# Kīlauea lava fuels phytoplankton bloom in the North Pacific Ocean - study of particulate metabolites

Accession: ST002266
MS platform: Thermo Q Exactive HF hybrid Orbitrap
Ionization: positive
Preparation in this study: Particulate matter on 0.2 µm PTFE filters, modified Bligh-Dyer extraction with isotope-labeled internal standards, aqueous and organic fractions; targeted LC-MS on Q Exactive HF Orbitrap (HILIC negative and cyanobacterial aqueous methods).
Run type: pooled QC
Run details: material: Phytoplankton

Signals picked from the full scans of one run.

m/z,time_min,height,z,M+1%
167.0703,2.31,4.4e4,-,-
149.0233,2.32,7.1e5,-,-
170.0270,2.32,9.9e4,-,-
219.1703,2.32,3.5e4,-,-
147.0993,2.34,2.4e5,-,-
141.9834,2.34,6.5e4,-,-
102.0135,2.35,2.1e5,-,-
245.1860,2.35,7.3e4,-,-
172.9961,2.35,3.6e4,-,-
99.0141,2.35,1.1e5,-,-
214.1099,2.35,7.7e4,-,-
222.5716,2.35,4.9e4,-,-
200.9909,2.35,4.7e4,-,-
185.1171,2.36,6.1e4,-,-
100.0332,2.36,4.1e4,-,-
160.9870,2.36,3.6e4,-,-
278.9102,2.36,3.3e4,-,-
166.1358,2.36,5.8e5,1,5
195.0877,2.36,1.9e5,-,-
146.0918,2.36,6.3e4,-,-
245.0955,2.36,6.2e4,-,-
121.0952,2.36,6.1e4,-,-
159.9649,2.36,5.3e4,-,-
118.0733,2.36,5.1e4,-,-
217.9538,2.36,3.5e4,-,-
164.1262,2.37,3.5e5,-,-
134.0934,2.37,1.2e5,-,-
273.1268,2.37,7.0e4,-,-
181.1272,2.37,3.9e4,-,-
378.2149,2.37,3.7e4,-,-
146.0933,2.38,1.0e5,-,-
96.9614,2.38,3.6e4,-,-
151.0914,2.39,5.9e4,-,-
197.0968,2.40,4.7e4,-,-
160.1331,2.40,6.9e4,-,-
142.1227,2.40,5.4e4,-,-
157.0858,2.41,1.1e5,-,-
99.0140,2.43,7.6e4,-,-
141.9833,2.43,7.6e4,-,-
139.9822,2.44,1.1e5,-,-
111.5221,2.44,4.2e4,-,-
161.9695,2.44,3.7e4,-,-
157.0859,2.45,1.0e5,-,-
141.9835,2.45,7.3e4,-,-
200.9911,2.46,5.0e4,-,-
190.0724,2.48,8.8e4,-,-
265.1547,2.48,3.3e4,-,-
214.0638,2.48,6.3e4,-,-
271.9165,2.48,5.9e4,-,-
99.0141,2.49,9.9e4,-,-
275.8889,2.49,6.1e4,-,-
216.0961,2.49,1.7e5,-,-
447.3469,2.49,3.3e4,-,-
185.1171,2.50,5.6e4,-,-
189.0596,2.50,3.4e4,-,-
252.0456,2.50,3.3e4,-,-
323.0910,2.50,3.4e4,-,-
142.0039,2.51,8.8e4,-,-
98.0140,2.51,5.5e4,-,-
111.5220,2.51,5.3e4,-,-
274.1219,2.51,3.9e4,-,-
196.5497,2.51,3.8e4,-,-
298.0420,2.52,4.5e4,-,-
391.0304,2.52,3.7e4,-,-
255.2318,2.52,3.7e4,-,-
315.0953,2.52,3.6e4,-,-
214.1151,2.54,6.3e4,-,-
149.0234,2.54,7.1e5,-,-
99.0141,2.54,8.6e4,-,-
141.9834,2.54,7.8e4,-,-
162.0074,2.55,1.4e5,-,-
340.0720,2.55,4.2e4,-,-
228.0689,2.56,5.4e5,-,-
185.1172,2.56,5.8e4,-,-
230.0847,2.56,4.3e4,-,-
160.0228,2.57,9.2e4,-,-
157.0859,2.58,1.0e5,-,-
141.9832,2.58,6.3e4,-,-
245.1860,2.59,6.8e4,-,-
221.1535,2.59,3.3e4,-,-
233.9667,2.60,6.2e4,-,-
94.5472,2.60,4.2e4,-,-
241.2273,2.60,3.9e4,-,-
179.1372,2.61,1.6e5,-,-
157.0859,2.61,1.0e5,-,-
200.9906,2.61,5.0e4,-,-
258.0424,2.61,3.6e4,-,-
188.1281,2.61,3.5e4,-,-
436.3423,2.61,3.5e4,-,-
213.2829,2.62,4.5e4,-,-
214.9006,2.62,4.1e4,-,-
256.0443,2.62,3.6e4,-,-
245.9154,2.62,4.3e4,-,-
108.5179,2.64,3.6e4,-,-
148.0185,2.64,5.6e5,-,-
111.5222,2.64,4.2e4,-,-
157.0859,2.65,1.0e5,-,-
167.0554,2.65,4.3e4,-,-
135.9651,2.65,4.1e4,-,-
222.5717,2.65,3.6e4,-,-
